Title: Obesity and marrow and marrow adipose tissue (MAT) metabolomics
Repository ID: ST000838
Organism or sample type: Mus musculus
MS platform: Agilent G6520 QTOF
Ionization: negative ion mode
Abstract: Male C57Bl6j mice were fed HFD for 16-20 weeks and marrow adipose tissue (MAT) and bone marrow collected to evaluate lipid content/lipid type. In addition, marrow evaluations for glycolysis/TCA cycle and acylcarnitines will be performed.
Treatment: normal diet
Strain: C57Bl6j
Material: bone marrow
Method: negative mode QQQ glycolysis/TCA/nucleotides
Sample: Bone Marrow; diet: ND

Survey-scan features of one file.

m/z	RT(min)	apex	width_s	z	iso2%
188.964	18.01	4.0e3	6	-	-
78.960	18.01	3.6e3	8	-	-
332.956	18.01	2.1e3	9	-	-
480.957	18.01	2.0e3	7	1	-
282.946	18.01	1.7e3	4	-	-
578.903	18.01	1.3e3	5	-	-
472.976	18.02	2.4e3	6	-	-
168.991	18.02	2.3e3	18	-	-
435.023	18.02	2.2e3	5	-	-
288.951	18.02	1.7e3	9	-	-
519.054	18.02	1.6e3	6	-	-
316.984	18.02	1.3e3	14	-	-
337.000	18.02	1.3e3	12	-	-
493.029	18.04	4.6e3	9	1	-
478.986	18.04	3.5e3	9	-	-
621.017	18.04	3.1e3	7	1	12
457.004	18.04	2.2e3	6	-	-
509.126	18.04	1.6e3	11	2	-
460.956	18.04	1.2e3	6	-	-
605.042	18.06	2.7e3	6	-	-
402.988	18.06	1.7e3	5	-	-
166.016	18.06	1.6e3	7	-	-
280.024	18.06	1.5e3	8	-	-
1019.257	18.06	1.4e3	8	1	-
435.121	18.07	3.7e3	13	1	-
707.014	18.07	3.4e3	6	-	-
122.026	18.07	2.7e3	7	-	-
630.101	18.07	1.8e3	6	-	-
427.007	18.07	1.7e3	10	-	-
722.979	18.07	1.4e3	7	1	-
398.959	18.09	5.0e3	10	-	-
418.946	18.09	4.1e3	9	-	-
434.920	18.09	1.8e3	10	-	-
742.981	18.09	1.4e3	5	-	-
436.916	18.09	1.3e3	11	-	-
691.037	18.09	1.3e3	5	-	-
744.974	18.09	1.3e3	5	-	-
304.063	18.11	4.7e3	8	-	-
470.144	18.11	1.9e3	8	-	-
138.979	18.11	1.2e3	23	-	-
